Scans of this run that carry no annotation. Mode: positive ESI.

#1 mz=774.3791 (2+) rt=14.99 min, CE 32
598.8908 (100), 439.9174 (53), 599.8945 (46), 757.8696 (33), 917.8437 (27), 584.9125 (22), 758.8696 (21), 916.8521 (19), 596.8928 (16), 600.8866 (15), 612.8947 (14), 918.8282 (13), 585.9061 (12), 405.8716 (12), 440.9177 (12), 453.9257 (12), 743.8744 (12), 437.9183 (12), 759.8651 (11), 435.9235 (11), 397.9055 (11), 594.8970 (10), 755.8680 (10), 597.8972 (9), 291.8027 (9), 613.9084 (8), 1076.8259 (8), 406.8801 (8)

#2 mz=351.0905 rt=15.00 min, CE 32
322.9547 (100), 304.9435 (73), 218.8686 (62), 202.8737 (59), 351.0940 (58), 220.8835 (51), 319.2230 (23), 274.9807 (17), 230.8678 (13), 272.9872 (12), 80.9482 (11), 340.9693 (11), 305.9426 (10), 216.8909 (9), 203.8796 (9), 219.8741 (8), 320.3450 (8), 258.8620 (7), 202.9104 (7), 323.9527 (7), 201.8697 (7), 100.9535 (6)

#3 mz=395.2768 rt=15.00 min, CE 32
80.9474 (100), 218.8653 (67), 326.9391 (42), 113.9586 (40)

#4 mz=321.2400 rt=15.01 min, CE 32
306.9395 (100), 222.8830 (76), 289.1785 (72), 204.8704 (63), 303.2323 (60), 206.8879 (55), 80.9471 (53), 233.0672 (38), 220.8748 (36), 113.9743 (31)

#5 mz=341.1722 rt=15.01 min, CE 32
341.1718 (100), 309.2002 (1)

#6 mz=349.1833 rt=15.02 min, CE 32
349.1793 (100), 272.9794 (9), 335.1514 (3), 218.8882 (3), 216.8701 (3), 80.9473 (3), 200.8763 (3), 302.7984 (2)

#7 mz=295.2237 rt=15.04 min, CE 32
266.8229 (100), 250.8929 (75), 208.8819 (73), 236.8794 (71), 268.9047 (52), 190.8738 (50), 277.2168 (47), 281.1414 (40), 254.8860 (38), 84.9599 (34), 201.8620 (32), 174.8997 (31), 281.9117 (28), 177.8650 (28), 54.9377 (28), 218.8690 (26), 267.8233 (26), 80.9483 (26), 95.0858 (24), 213.8848 (22), 280.9076 (22), 263.1329 (22), 225.8860 (21), 195.8785 (19), 107.0864 (19), 81.0707 (18), 72.9370 (18), 280.8430 (16)

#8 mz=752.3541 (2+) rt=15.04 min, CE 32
598.8904 (100), 439.9166 (61), 599.8994 (34), 405.8727 (17), 435.9265 (16), 711.8075 (15), 552.8437 (14), 757.8621 (14), 291.8090 (11), 512.8650 (11), 380.7375 (11), 697.8235 (10), 596.8981 (10), 635.8123 (9), 440.9110 (9), 331.8026 (9), 612.8847 (8), 265.0917 (8), 814.7909 (8), 338.8213 (7), 377.8899 (7)

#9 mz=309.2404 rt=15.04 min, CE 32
221.1519 (100), 111.0419 (46), 111.1161 (26), 288.2944 (25)

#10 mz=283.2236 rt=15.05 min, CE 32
283.2212 (100), 84.9599 (19), 95.0857 (17), 81.0700 (14), 247.2437 (13), 109.1010 (11), 57.0702 (11), 67.0544 (10), 69.0699 (10), 83.0852 (10), 121.1004 (10), 71.0857 (9), 149.1328 (9), 97.1011 (7), 135.1174 (7), 251.1820 (7), 85.1014 (7), 123.1161 (7), 80.9476 (7), 107.0863 (6), 89.0597 (6), 212.0541 (5), 254.9991 (5), 269.8940 (5), 111.1175 (5), 238.8690 (5), 122.0627 (5), 268.9837 (5)

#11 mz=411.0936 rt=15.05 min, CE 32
411.0935 (100), 80.9478 (8), 408.2983 (3), 82.9442 (3)

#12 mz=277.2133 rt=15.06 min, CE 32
235.1689 (100), 208.8837 (49), 72.9376 (24), 84.9597 (18), 248.9309 (17), 190.8731 (12), 179.1072 (12), 206.8695 (12), 236.8790 (12), 207.8777 (11), 80.9482 (11), 57.0703 (11), 230.9193 (10), 224.8792 (10), 191.8800 (10), 209.8898 (10), 84.9385 (8), 102.9487 (8), 262.9361 (7), 90.9486 (7), 259.2079 (6), 248.8584 (6), 263.0685 (6), 188.8561 (6), 220.8837 (6), 249.0943 (5), 145.0175 (5), 218.8698 (5)

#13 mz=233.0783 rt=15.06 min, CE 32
201.0448 (100), 173.0488 (86), 155.0381 (30), 84.9598 (23), 219.0276 (21), 191.0588 (18), 233.0750 (18), 205.0114 (11), 99.0810 (10), 100.9910 (10), 219.0611 (10), 189.0163 (8), 183.0330 (6), 56.9656 (6), 187.0008 (5), 115.0065 (4), 171.0058 (4), 127.0068 (4), 175.0015 (4), 156.9926 (4), 187.0646 (3), 215.0577 (3), 205.0767 (3), 145.0177 (2), 121.1013 (2), 80.9478 (2), 106.9592 (2), 102.9715 (2)

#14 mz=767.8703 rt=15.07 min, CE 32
302.7860 (100), 80.9481 (97), 248.2274 (95)

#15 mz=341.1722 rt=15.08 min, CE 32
341.1689 (100), 80.9474 (4), 57.0691 (3), 312.9184 (3), 243.0527 (3), 113.9667 (3), 334.3770 (3), 153.1729 (2)

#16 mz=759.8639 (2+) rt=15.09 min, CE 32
598.8914 (100), 599.8914 (28), 439.9156 (25), 757.8661 (18), 596.8962 (17), 453.9300 (12), 405.8737 (12), 435.9216 (11), 920.8421 (10), 597.9018 (8), 584.9010 (8), 600.8884 (6), 397.9062 (6), 291.8059 (6), 437.9221 (6), 440.9135 (5), 612.8975 (5), 556.8791 (5), 423.8820 (5), 538.8668 (5), 307.8032 (4), 273.7972 (4), 377.8777 (4), 921.8425 (4), 380.7413 (4), 303.8041 (4), 308.8041 (4), 759.8665 (4)

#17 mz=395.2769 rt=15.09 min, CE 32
395.2770 (100)

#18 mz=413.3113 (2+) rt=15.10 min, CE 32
301.1417 (100), 404.3039 (68), 91.0536 (35), 189.0145 (30), 404.8094 (22), 171.0042 (19), 80.9475 (17), 198.9681 (16), 162.9469 (15), 180.9571 (15), 385.1483 (14), 506.7639 (13), 86.0972 (11), 78.9846 (11), 128.1269 (10)

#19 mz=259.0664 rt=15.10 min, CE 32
129.0184 (100), 245.0500 (68), 215.0400 (60), 212.9463 (42), 84.9596 (27), 230.9553 (21), 185.0822 (17), 185.0300 (16), 218.8687 (13), 227.0515 (11), 80.9478 (10), 194.9364 (9), 82.9451 (8), 203.9389 (6), 231.0383 (6), 213.9582 (6), 220.8775 (6), 219.8788 (6), 197.0286 (5), 139.0746 (5), 68.9972 (5), 127.0494 (5), 167.0193 (4), 201.0214 (4), 170.1185 (4), 186.9375 (4), 57.0698 (3), 120.0804 (3)

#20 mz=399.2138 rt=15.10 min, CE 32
399.2105 (100), 315.1580 (30), 353.1996 (11), 302.8041 (8), 80.9486 (7), 100.9600 (6)

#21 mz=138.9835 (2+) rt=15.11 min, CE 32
69.3871 (100), 54.4753 (94)

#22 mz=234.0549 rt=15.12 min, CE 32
145.0494 (100), 202.0474 (43), 174.0514 (29), 84.9596 (22), 55.9351 (16), 142.9795 (16), 219.9727 (12), 90.9476 (12), 158.9742 (11), 80.9481 (11), 132.9610 (10), 102.9480 (10), 87.0448 (10)

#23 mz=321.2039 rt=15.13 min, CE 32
293.1257 (100), 275.1153 (97), 174.9903 (53), 173.0111 (42), 189.0060 (41), 158.9955 (39), 177.0059 (27), 145.0161 (24), 170.9955 (23), 131.0002 (22), 116.9845 (20), 143.0001 (16), 156.9805 (15), 187.0271 (13), 167.0367 (12), 311.1368 (12), 185.0140 (11), 303.2277 (11), 257.1062 (11), 289.1324 (10), 157.0166 (10), 307.1429 (10), 191.0213 (9), 199.0282 (9), 245.0696 (8), 155.0373 (8), 203.0207 (7), 273.1028 (7)

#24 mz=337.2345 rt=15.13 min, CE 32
337.2374 (100), 218.8679 (76), 220.8833 (47), 202.8749 (45), 290.9659 (40), 308.9794 (36), 319.1917 (30), 201.8651 (18), 203.8788 (14), 208.8840 (14), 189.0057 (13), 258.8626 (13), 322.9082 (13), 242.9029 (12), 67.9349 (12), 51.9407 (12), 308.8965 (12), 219.8743 (11), 335.1538 (10), 230.8676 (10), 203.0207 (10), 80.9489 (9), 170.9972 (8), 167.0406 (8), 304.9426 (7), 190.8732 (7), 248.8764 (7), 84.9377 (7)

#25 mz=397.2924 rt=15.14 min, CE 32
397.2935 (100), 80.9476 (2), 375.6815 (1)

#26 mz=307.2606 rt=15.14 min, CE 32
307.2567 (100), 220.8855 (14), 202.8741 (11), 218.8699 (10), 80.9477 (9), 222.8828 (8), 261.1346 (7), 278.8501 (6), 204.8735 (6), 203.8776 (5), 221.8842 (5), 84.9599 (4), 206.8896 (4), 260.9045 (4), 235.0939 (3), 285.9312 (3), 84.9377 (3), 89.1005 (3)

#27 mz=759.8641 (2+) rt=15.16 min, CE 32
598.8904 (100), 599.8904 (31), 439.9150 (26), 757.8648 (20), 596.8964 (15), 453.9305 (13), 405.8716 (11), 435.9205 (11), 920.8354 (11), 597.8974 (9), 600.8918 (8), 584.9008 (7), 440.9198 (6), 538.8730 (6), 291.8053 (5), 307.7997 (5), 556.8797 (5), 612.8981 (5), 437.9238 (5), 397.9047 (5), 921.8262 (5), 423.8845 (4), 377.8814 (4), 380.7381 (4), 303.8054 (4), 276.9449 (4), 308.8087 (4), 331.7980 (4)

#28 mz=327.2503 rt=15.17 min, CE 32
327.2516 (100), 98.9842 (30), 174.9917 (8), 80.9479 (5), 313.2114 (2), 82.9448 (2), 109.0263 (1), 204.8737 (1), 218.1786 (1), 78.9840 (1)

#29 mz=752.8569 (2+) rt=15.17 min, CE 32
598.8919 (100), 439.9135 (59), 599.8909 (28), 435.9203 (15), 552.8481 (14), 453.9288 (13), 596.9044 (13), 405.8769 (13), 584.8785 (13), 711.8239 (12), 380.7469 (11), 302.7864 (11), 440.9207 (10), 772.7623 (10), 309.8119 (9), 814.7503 (9), 916.8323 (8), 307.8021 (8), 291.8020 (7), 419.8508 (7), 454.9351 (7), 758.8572 (7), 135.8033 (6), 354.1195 (6), 147.6094 (6)

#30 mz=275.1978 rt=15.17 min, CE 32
220.8789 (100), 84.9590 (89), 222.8805 (57), 214.9688 (52), 202.8748 (51), 206.8896 (43), 203.8802 (40), 51.9399 (39), 80.9473 (38), 221.8817 (38), 139.0732 (37), 228.9223 (35), 246.8528 (34)

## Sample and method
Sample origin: Homo sapiens
Mass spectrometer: Thermo Q Exactive HF-X Orbitrap
Sample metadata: material: seminal plasma; clinical group: normal semen quality; birth outcome: Not-live birth; seminal quality: NSQ; chromatography: Reversed phase; Acquity UPLC HSS T3 C18 (100 x 2.1mm, 1.8um)
Project: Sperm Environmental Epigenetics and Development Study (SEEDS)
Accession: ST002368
